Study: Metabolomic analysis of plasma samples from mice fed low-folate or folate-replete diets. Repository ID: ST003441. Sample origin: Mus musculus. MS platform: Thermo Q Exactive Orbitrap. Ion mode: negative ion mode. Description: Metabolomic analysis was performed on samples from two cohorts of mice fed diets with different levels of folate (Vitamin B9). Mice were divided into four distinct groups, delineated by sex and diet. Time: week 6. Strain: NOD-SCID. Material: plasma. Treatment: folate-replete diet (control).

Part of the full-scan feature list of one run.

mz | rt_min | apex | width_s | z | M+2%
434.814 | 12.41 | 2.1e5 | 12 | - | -
450.791 | 12.41 | 1.1e5 | 12 | - | -
436.811 | 12.41 | 8.2e4 | 12 | - | -
134.916 | 12.41 | 8.0e4 | 15 | - | -
239.060 | 12.41 | 7.0e4 | 28 | - | -
353.900 | 12.41 | 4.5e4 | 5 | - | -
191.010 | 12.43 | 3.1e5 | 12 | - | -
295.977 | 12.43 | 5.0e4 | 6 | - | -
288.988 | 12.45 | 4.1e5 | 8 | - | -
296.974 | 12.45 | 1.9e5 | 7 | - | -
390.037 | 12.45 | 1.4e5 | 5 | - | -
312.933 | 12.45 | 1.3e5 | 6 | - | -
427.998 | 12.45 | 7.7e4 | 15 | - | -
554.765 | 12.45 | 5.6e4 | 9 | - | -
358.841 | 12.45 | 4.4e4 | 6 | - | -
216.020 | 12.45 | 4.3e4 | 15 | - | -
358.956 | 12.45 | 3.7e4 | 8 | - | -
408.924 | 12.47 | 1.3e5 | 7 | - | -
310.957 | 12.47 | 1.3e5 | 7 | - | -
206.946 | 12.47 | 7.2e4 | 11 | - | -
154.999 | 12.47 | 6.4e4 | 7 | - | -
406.993 | 12.47 | 6.3e4 | 6 | - | -
248.974 | 12.47 | 6.3e4 | 218 | - | -
217.017 | 12.49 | 1.6e5 | 13 | - | -
430.919 | 12.49 | 9.6e4 | 7 | - | -
502.984 | 12.49 | 9.1e4 | 6 | - | -
432.938 | 12.49 | 8.2e4 | 7 | - | -
279.953 | 12.49 | 5.6e4 | 8 | - | -
130.999 | 12.49 | 5.0e4 | 12 | - | -
122.073 | 12.49 | 4.1e4 | 13 | - | -
842.561 | 12.49 | 3.6e4 | 28 | - | -
310.970 | 12.50 | 4.4e5 | 8 | 1 | -
175.025 | 12.50 | 3.9e5 | 16 | 1 | -
147.030 | 12.50 | 3.8e5 | 15 | - | -
80.965 | 12.50 | 2.7e5 | 50 | - | -
126.989 | 12.50 | 2.2e5 | 12 | 1 | -
196.867 | 12.50 | 1.6e5 | 193 | - | -
107.934 | 12.50 | 1.4e5 | 214 | - | -
449.952 | 12.50 | 1.2e5 | 5 | - | -
405.017 | 12.50 | 1.1e5 | 8 | - | -
332.939 | 12.50 | 7.4e4 | 11 | - | -
250.987 | 12.50 | 6.3e4 | 12 | - | -
169.000 | 12.50 | 5.3e4 | 13 | - | -
286.004 | 12.50 | 3.9e4 | 8 | - | -
288.919 | 12.50 | 3.9e4 | 7 | - | -
122.033 | 12.50 | 3.7e4 | 22 | - | -
105.936 | 12.52 | 2.4e5 | 211 | - | -
405.030 | 12.52 | 1.8e5 | 7 | - | -
332.951 | 12.52 | 1.5e5 | 11 | - | -
264.952 | 12.52 | 9.4e4 | 47 | - | -
249.150 | 12.52 | 6.8e4 | 27 | - | -
246.978 | 12.52 | 6.4e4 | 9 | - | -
232.998 | 12.52 | 6.3e4 | 12 | - | -
74.994 | 12.52 | 5.4e4 | 7 | - | -
426.999 | 12.52 | 5.3e4 | 8 | - | -
93.001 | 12.52 | 3.6e4 | 37 | - | -
213.002 | 12.54 | 2.3e5 | 14 | - | -
190.947 | 12.54 | 8.4e4 | 12 | - | -
228.976 | 12.54 | 7.3e4 | 7 | - | -
310.979 | 12.54 | 6.7e4 | 8 | - | -
871.595 | 12.54 | 4.8e4 | 14 | 1 | -
111.013 | 12.54 | 4.3e4 | 15 | - | -
191.091 | 12.56 | 1.9e5 | 18 | - | -
189.125 | 12.56 | 1.8e5 | 16 | - | -
234.984 | 12.56 | 1.7e5 | 9 | - | -
252.982 | 12.56 | 1.3e5 | 11 | - | -
216.919 | 12.56 | 9.5e4 | 22 | - | -
190.990 | 12.56 | 8.3e4 | 14 | - | -
190.996 | 12.56 | 5.4e4 | 8 | - | -
371.067 | 12.56 | 3.7e4 | 18 | - | -
332.961 | 12.58 | 6.7e4 | 12 | - | -
367.062 | 12.58 | 4.4e4 | 7 | - | -
169.012 | 12.58 | 4.1e4 | 12 | - | -
251.033 | 12.58 | 3.6e4 | 14 | - | -
191.013 | 12.60 | 4.1e5 | 9 | - | -
205.036 | 12.60 | 1.0e5 | 9 | - | -
157.015 | 12.60 | 7.2e4 | 9 | - | -
92.022 | 12.60 | 4.6e4 | 18 | - | -
250.958 | 12.60 | 4.2e4 | 11 | - | -
251.042 | 12.64 | 4.4e4 | 15 | - | -
273.014 | 12.64 | 4.0e4 | 13 | - | -
190.949 | 12.68 | 8.1e4 | 14 | - | -
137.025 | 12.68 | 5.4e4 | 25 | - | -
236.912 | 12.68 | 5.1e4 | 21 | - | -
85.030 | 12.70 | 1.7e5 | 11 | - | -
305.049 | 12.70 | 6.6e4 | 23 | - | -
285.155 | 12.70 | 6.3e4 | 12 | - | -
239.017 | 12.70 | 5.2e4 | 64 | - | -
211.098 | 12.70 | 4.0e4 | 46 | - | -
165.092 | 12.72 | 8.5e4 | 152 | - | -
238.902 | 12.72 | 5.0e4 | 20 | - | -
337.899 | 12.72 | 4.3e4 | 39 | - | -
153.067 | 12.72 | 4.2e4 | 20 | - | -
210.932 | 12.72 | 4.1e4 | 25 | - | -
90.028 | 12.72 | 3.6e4 | 97 | - | -
199.970 | 12.72 | 3.6e4 | 18 | - | -
118.952 | 12.74 | 4.2e4 | 51 | - | -
198.955 | 12.78 | 1.7e5 | 66 | - | -
78.959 | 12.80 | 1.2e5 | 30 | - | -
306.077 | 12.80 | 5.2e4 | 57 | - | -
396.866 | 12.80 | 3.8e4 | 36 | - | -
140.072 | 12.82 | 4.0e4 | 32 | - | -
167.108 | 12.82 | 3.7e4 | 47 | - | -
284.268 | 12.82 | 3.7e4 | 72 | - | -
174.947 | 12.84 | 1.6e5 | 47 | - | -
298.914 | 12.84 | 9.0e4 | 54 | - | -
310.903 | 12.84 | 8.9e4 | 33 | - | -
170.997 | 12.86 | 1.2e5 | 34 | - | -
154.999 | 12.86 | 1.0e5 | 12 | - | -
314.888 | 12.86 | 4.3e4 | 60 | - | -
116.929 | 12.86 | 3.7e4 | 43 | - | -
258.921 | 12.88 | 1.9e5 | 64 | - | -
208.935 | 12.88 | 7.8e4 | 26 | - | -
158.945 | 12.88 | 4.5e4 | 53 | - | -
159.114 | 12.90 | 7.5e4 | 16 | - | -
335.903 | 12.90 | 5.4e4 | 42 | - | -
308.058 | 12.90 | 4.6e4 | 59 | - | -
96.978 | 12.92 | 1.5e5 | 138 | - | -
174.955 | 12.94 | 1.0e5 | 36 | - | -
236.106 | 12.94 | 5.8e4 | 318 | - | -
194.906 | 12.94 | 5.5e4 | 33 | - | -
221.155 | 12.94 | 4.7e4 | 264 | - | -
252.925 | 12.96 | 5.2e4 | 37 | - | -
320.896 | 12.96 | 5.1e4 | 41 | - | -
887.565 | 12.96 | 3.9e4 | 47 | 1 | -
232.925 | 13.00 | 3.7e5 | 34 | - | -
336.899 | 13.00 | 1.5e5 | 50 | - | -
139.007 | 13.00 | 1.2e5 | 36 | - | -
406.904 | 13.00 | 8.4e4 | 42 | - | -
188.940 | 13.00 | 7.6e4 | 46 | - | -
233.925 | 13.00 | 5.4e4 | 31 | - | -
224.916 | 13.00 | 4.7e4 | 48 | - | -
234.922 | 13.00 | 3.7e4 | 31 | - | -
134.961 | 13.00 | 3.6e4 | 44 | - | -
292.892 | 13.02 | 1.4e5 | 33 | - | -
234.914 | 13.02 | 7.0e4 | 34 | - | -
155.947 | 13.04 | 8.6e4 | 36 | - | -
238.128 | 13.06 | 5.2e4 | 256 | - | -
173.958 | 13.08 | 1.6e5 | 40 | - | -
154.063 | 13.08 | 6.5e4 | 46 | - | -
204.914 | 13.10 | 6.3e4 | 51 | - | -
156.944 | 13.12 | 9.2e4 | 50 | - | -
134.973 | 13.12 | 7.6e4 | 45 | - | -
222.916 | 13.12 | 5.0e4 | 44 | - | -
194.940 | 13.14 | 8.9e4 | 49 | - | -
381.204 | 13.14 | 3.8e4 | 182 | - | -
95.980 | 13.16 | 1.8e5 | 149 | - | -
162.961 | 13.16 | 1.4e5 | 47 | - | -
156.955 | 13.16 | 4.8e4 | 42 | - | -
358.881 | 13.18 | 7.4e4 | 35 | - | -
228.932 | 13.20 | 9.6e4 | 37 | - | -
180.959 | 13.20 | 5.6e4 | 46 | - | -
206.950 | 13.22 | 4.3e4 | 40 | - | -
78.959 | 13.29 | 7.6e4 | 30 | - | -
140.966 | 13.29 | 3.8e4 | 47 | - | -
121.030 | 13.37 | 2.6e5 | 12 | - | -
192.514 | 13.41 | 4.1e4 | 10 | - | -
386.034 | 13.43 | 3.2e5 | 12 | 1 | 10
389.038 | 13.43 | 1.1e5 | 12 | - | -
408.016 | 13.43 | 4.9e4 | 12 | - | -
240.871 | 13.43 | 4.4e4 | 13 | - | -
80.965 | 13.45 | 2.6e5 | 13 | - | -
121.030 | 13.45 | 2.4e5 | 5 | - | -
287.039 | 13.47 | 4.2e4 | 30 | - | -
319.064 | 13.49 | 8.5e4 | 11 | - | -
291.056 | 13.51 | 7.6e4 | 30 | - | -
427.010 | 13.51 | 3.5e4 | 22 | - | -
229.081 | 13.53 | 3.7e4 | 27 | - | -
203.089 | 13.55 | 9.3e4 | 32 | - | -
251.063 | 13.55 | 3.8e4 | 24 | - | -
185.091 | 13.57 | 2.2e5 | 25 | 1 | -
353.179 | 13.57 | 5.6e4 | 21 | - | -
265.058 | 13.59 | 1.5e5 | 25 | 1 | -
331.185 | 13.59 | 5.8e4 | 17 | 1 | -
219.067 | 13.61 | 6.6e4 | 25 | - | -
144.046 | 13.61 | 3.6e4 | 77 | - | -
153.113 | 13.65 | 2.0e5 | 22 | - | -
96.009 | 13.65 | 7.4e4 | 86 | - | -
181.060 | 13.65 | 5.2e4 | 24 | - | -
121.030 | 13.67 | 2.8e5 | 32 | - | -
269.074 | 13.67 | 3.9e4 | 25 | - | -
80.965 | 13.71 | 2.3e5 | 11 | - | -
128.997 | 13.75 | 2.0e5 | 247 | - | -
243.082 | 13.75 | 4.0e4 | 33 | - | -
285.039 | 13.75 | 3.8e4 | 34 | - | -
313.186 | 13.77 | 2.6e5 | 32 | 1 | -
321.201 | 13.77 | 4.4e4 | 18 | - | -
78.959 | 13.87 | 5.6e4 | 41 | - | -
188.940 | 13.87 | 5.3e4 | 23 | - | -
206.950 | 13.87 | 3.8e4 | 22 | - | -
228.932 | 13.91 | 5.4e4 | 17 | - | -
320.896 | 13.93 | 3.8e4 | 23 | - | -
329.013 | 13.95 | 5.9e4 | 11 | - | -
125.900 | 13.95 | 3.9e4 | 21 | - | -
80.965 | 13.97 | 2.5e5 | 13 | - | -
293.176 | 14.02 | 3.2e5 | 319 | - | -
341.193 | 14.04 | 1.3e5 | 18 | 1 | -
301.051 | 14.06 | 1.0e5 | 35 | - | -
279.069 | 14.06 | 4.5e4 | 29 | - | -
362.149 | 14.08 | 5.1e4 | 25 | - | -
253.077 | 14.08 | 4.7e4 | 28 | - | -
80.965 | 14.10 | 2.3e5 | 11 | - | -
293.064 | 14.10 | 1.2e5 | 25 | - | -
213.085 | 14.10 | 5.5e4 | 25 | - | -
173.099 | 14.10 | 4.3e4 | 11 | - | -
156.078 | 14.12 | 2.2e5 | 19 | - | -
391.181 | 14.12 | 1.2e5 | 18 | - | -
178.060 | 14.14 | 4.4e5 | 24 | 1 | -
138.094 | 14.14 | 3.4e5 | 10 | - | -
347.217 | 14.14 | 1.3e5 | 14 | 1 | -
385.174 | 14.14 | 3.9e4 | 16 | - | -
121.030 | 14.16 | 2.5e5 | 5 | - | -
379.207 | 14.16 | 2.3e5 | 17 | - | -
521.329 | 14.16 | 1.1e5 | 13 | 1 | -
174.102 | 14.16 | 9.7e4 | 22 | - | -
182.110 | 14.16 | 7.0e4 | 19 | - | -
229.062 | 14.16 | 6.1e4 | 23 | - | -
531.337 | 14.16 | 6.1e4 | 13 | - | -
357.225 | 14.16 | 4.8e4 | 13 | - | -
235.079 | 14.18 | 2.1e5 | 28 | 1 | -
205.095 | 14.18 | 1.4e5 | 23 | - | -
196.090 | 14.18 | 5.5e4 | 23 | - | -
565.295 | 14.18 | 4.9e4 | 13 | 1 | -
401.189 | 14.18 | 4.2e4 | 18 | - | -
413.163 | 14.18 | 4.0e4 | 14 | - | -
295.034 | 14.18 | 3.6e4 | 25 | - | -
138.094 | 14.20 | 3.5e5 | 13 | - | -
384.193 | 14.20 | 1.1e5 | 22 | - | -
187.071 | 14.20 | 8.1e4 | 23 | - | -
245.088 | 14.20 | 4.1e4 | 27 | - | -
211.061 | 14.22 | 7.6e4 | 24 | - | -
271.082 | 14.24 | 3.9e4 | 22 | - | -
231.993 | 14.26 | 5.3e4 | 16 | - | -
114.936 | 14.40 | 7.1e4 | 7 | - | -
121.030 | 14.44 | 2.7e5 | 16 | - | -
80.965 | 14.48 | 2.5e5 | 24 | - | -
78.959 | 14.48 | 4.9e4 | 11 | - | -
145.099 | 14.50 | 2.2e5 | 12 | - | -
121.030 | 14.54 | 2.6e5 | 7 | - | -
246.992 | 14.64 | 6.8e4 | 18 | - | -
187.121 | 14.64 | 4.2e4 | 21 | - | -
125.900 | 14.68 | 4.5e4 | 21 | - | -
94.993 | 14.72 | 8.9e4 | 120 | - | -
632.176 | 14.74 | 5.8e4 | 37 | - | -
125.900 | 14.83 | 4.8e4 | 13 | - | -
80.965 | 14.85 | 2.6e5 | 10 | - | -
121.030 | 14.85 | 2.5e5 | 13 | - | -
94.993 | 14.85 | 9.0e4 | 10 | - | -
114.936 | 14.85 | 6.8e4 | 43 | - | -
259.921 | 14.85 | 4.2e4 | 161 | - | -
125.900 | 14.93 | 4.2e4 | 10 | - | -
78.959 | 14.95 | 4.4e4 | 16 | - | -
280.904 | 14.97 | 7.1e4 | 196 | - | -
123.902 | 15.01 | 1.4e5 | 47 | - | -
116.929 | 15.03 | 3.0e5 | 171 | - | -
298.914 | 15.09 | 1.0e5 | 194 | - | -
125.901 | 15.09 | 4.3e4 | 10 | - | -
80.965 | 15.11 | 2.2e5 | 15 | - | -
78.959 | 15.15 | 4.6e4 | 16 | - | -
294.180 | 15.17 | 6.7e4 | 319 | - | -
94.993 | 15.19 | 1.2e5 | 31 | - | -
80.965 | 15.27 | 2.3e5 | 6 | - | -
174.912 | 15.27 | 5.8e4 | 11 | - | -
114.933 | 15.29 | 2.1e5 | 10 | - | -
134.920 | 15.29 | 1.0e5 | 11 | - | -
257.925 | 15.29 | 5.7e4 | 174 | - | -
113.937 | 15.32 | 3.7e4 | 12 | - | -
121.030 | 15.38 | 2.7e5 | 17 | - | -
206.047 | 15.42 | 7.3e4 | 204 | - | -
80.965 | 15.46 | 2.4e5 | 21 | - | -
121.030 | 15.54 | 2.5e5 | 9 | - | -
78.959 | 15.68 | 5.3e4 | 20 | - | -
370.870 | 15.70 | 4.5e4 | 96 | - | -
276.932 | 15.72 | 8.9e4 | 218 | - | -
336.899 | 15.76 | 1.7e5 | 143 | 1 | -
282.856 | 15.76 | 1.0e5 | 18 | - | -
158.926 | 15.76 | 9.0e4 | 17 | - | -
260.874 | 15.80 | 2.6e5 | 17 | - | -
406.903 | 15.80 | 2.1e5 | 123 | 1 | 14
139.007 | 15.80 | 1.5e5 | 39 | - | -
254.982 | 15.80 | 1.1e5 | 13 | - | -
78.959 | 15.80 | 5.2e4 | 24 | - | -
118.942 | 15.80 | 4.8e4 | 12 | - | -
335.903 | 15.80 | 4.2e4 | 134 | - | -
396.867 | 15.80 | 4.1e4 | 22 | 1 | -
484.881 | 15.82 | 4.7e4 | 22 | - | -
318.859 | 15.84 | 1.7e5 | 15 | - | -
114.936 | 15.84 | 6.0e4 | 28 | - | -
80.965 | 15.86 | 2.3e5 | 17 | - | -
340.841 | 15.86 | 4.4e4 | 16 | - | -
121.030 | 15.88 | 2.5e5 | 28 | - | -
194.906 | 16.09 | 3.7e5 | 165 | - | -
358.881 | 16.09 | 7.6e4 | 168 | - | -
292.892 | 16.11 | 2.4e5 | 111 | - | -
125.900 | 16.11 | 1.0e5 | 46 | - | -
140.966 | 16.11 | 5.2e4 | 198 | - | -
134.961 | 16.11 | 4.2e4 | 163 | - | -
135.945 | 16.11 | 3.9e4 | 89 | - | -
197.958 | 16.13 | 4.2e4 | 204 | - | -
80.965 | 16.15 | 2.4e5 | 19 | - | -
194.869 | 16.15 | 5.0e4 | 140 | - | -
121.030 | 16.21 | 2.7e5 | 12 | - | -
272.884 | 16.23 | 7.4e4 | 156 | - | -
208.935 | 16.23 | 6.9e4 | 104 | - | -
293.892 | 16.23 | 4.7e4 | 119 | - | -
310.903 | 16.25 | 1.4e5 | 107 | - | -
233.925 | 16.25 | 1.2e5 | 136 | - | -
196.867 | 16.25 | 4.6e4 | 139 | - | -
234.933 | 16.27 | 3.8e4 | 185 | - | -
286.913 | 16.27 | 3.7e4 | 84 | - | -
220.937 | 16.29 | 7.5e4 | 202 | - | -
195.906 | 16.29 | 6.2e4 | 160 | - | -
194.940 | 16.35 | 1.2e5 | 194 | - | -
232.977 | 16.41 | 4.7e4 | 18 | - | -
156.955 | 16.45 | 6.4e4 | 191 | - | -
76.970 | 16.47 | 3.9e5 | 272 | - | -
95.980 | 16.51 | 1.9e5 | 86 | - | -
90.972 | 16.53 | 1.3e5 | 320 | - | -
78.959 | 16.53 | 3.5e4 | 77 | - | -
328.926 | 16.55 | 1.7e5 | 193 | - | -
174.955 | 16.57 | 1.9e5 | 154 | - | -
94.993 | 16.64 | 1.5e5 | 67 | - | -
80.965 | 16.68 | 2.2e5 | 24 | - | -
250.948 | 16.70 | 1.1e5 | 187 | - | -
121.030 | 16.72 | 2.6e5 | 19 | - | -
173.958 | 16.74 | 3.0e5 | 155 | - | -
155.947 | 16.74 | 1.5e5 | 138 | - | -
234.922 | 16.74 | 7.3e4 | 130 | - | -
114.936 | 16.74 | 5.3e4 | 16 | - | -
139.007 | 16.76 | 1.7e5 | 62 | - | -
156.944 | 16.76 | 1.5e5 | 196 | - | -
140.979 | 16.76 | 1.0e5 | 144 | - | -
392.865 | 16.82 | 6.0e4 | 171 | - | -
174.963 | 16.86 | 4.7e4 | 134 | - | -
170.997 | 16.90 | 1.6e5 | 144 | - | -
314.887 | 16.90 | 1.0e5 | 183 | - | -
114.936 | 16.92 | 5.2e4 | 11 | - | -
380.864 | 16.92 | 3.6e4 | 188 | - | -
414.846 | 16.94 | 5.2e4 | 155 | - | -
154.960 | 16.96 | 8.5e4 | 187 | - | -
125.900 | 16.98 | 1.0e5 | 66 | - | -
121.030 | 17.10 | 2.5e5 | 12 | - | -
336.869 | 17.10 | 4.3e4 | 114 | - | -
80.965 | 17.20 | 2.3e5 | 17 | - | -
172.970 | 17.24 | 7.0e4 | 156 | - | -
436.829 | 17.24 | 4.0e4 | 90 | - | -
320.896 | 17.26 | 7.9e4 | 190 | - | -
80.965 | 17.28 | 2.2e5 | 10 | - | -
222.916 | 17.35 | 1.0e5 | 193 | - | -
194.953 | 17.35 | 3.6e4 | 51 | - | -
114.936 | 17.37 | 5.6e4 | 21 | - | -
354.880 | 17.47 | 5.2e4 | 74 | - | -
312.012 | 17.49 | 7.0e4 | 107 | - | -
80.965 | 17.51 | 2.2e5 | 9 | - | -
180.959 | 17.51 | 9.9e4 | 194 | - | -
254.920 | 17.53 | 7.7e4 | 135 | - | -
116.960 | 17.53 | 4.3e4 | 213 | - | -
204.914 | 17.55 | 1.4e5 | 114 | - | -
116.929 | 17.57 | 1.5e5 | 17 | - | -
376.862 | 17.57 | 5.1e4 | 54 | - | -
246.930 | 17.59 | 9.0e4 | 79 | - | -
178.935 | 17.59 | 4.6e4 | 82 | - | -
244.906 | 17.61 | 1.2e5 | 57 | - | -
262.908 | 17.61 | 7.1e4 | 57 | - | -
328.880 | 17.61 | 6.0e4 | 22 | - | -
310.878 | 17.63 | 1.1e5 | 35 | - | -
377.984 | 17.63 | 5.5e4 | 29 | - | -
417.977 | 17.63 | 4.4e4 | 18 | - | -
312.902 | 17.63 | 4.0e4 | 36 | - | -
140.979 | 17.65 | 3.9e5 | 10 | - | -
350.871 | 17.65 | 8.9e4 | 11 | - | -
416.843 | 17.65 | 8.6e4 | 7 | - | -
394.852 | 17.65 | 4.6e4 | 7 | - | -
418.867 | 17.65 | 3.7e4 | 7 | - | -
434.857 | 17.67 | 6.7e4 | 7 | - | -
331.895 | 17.67 | 5.9e4 | 6 | - | -
351.891 | 17.67 | 5.5e4 | 8 | - | -
540.821 | 17.67 | 5.4e4 | 8 | - | -
456.836 | 17.67 | 4.8e4 | 8 | - | -
373.886 | 17.67 | 4.5e4 | 7 | - | -
646.788 | 17.67 | 4.5e4 | 5 | - | -
344.878 | 17.67 | 4.3e4 | 7 | - | -
474.849 | 17.67 | 4.1e4 | 6 | - | -
375.870 | 17.67 | 4.1e4 | 5 | - | -
562.801 | 17.67 | 4.0e4 | 5 | - | -
291.896 | 17.67 | 3.9e4 | 7 | - | -
384.877 | 17.69 | 1.3e5 | 7 | - | -
408.856 | 17.69 | 6.6e4 | 7 | - | -
417.864 | 17.69 | 6.4e4 | 6 | - | -
640.783 | 17.69 | 5.0e4 | 8 | - | -
355.873 | 17.69 | 4.7e4 | 7 | - | -
123.902 | 17.71 | 3.4e5 | 141 | - | -
80.965 | 17.71 | 2.6e5 | 69 | - | -
746.749 | 17.71 | 5.3e4 | 6 | - | -
788.742 | 17.71 | 4.8e4 | 5 | - | -
735.756 | 17.71 | 4.1e4 | 6 | - | -
852.716 | 17.71 | 3.9e4 | 5 | - | -
121.030 | 17.73 | 3.0e5 | 88 | - | -
125.900 | 17.73 | 1.2e5 | 34 | - | -
127.898 | 17.73 | 5.6e4 | 112 | - | -
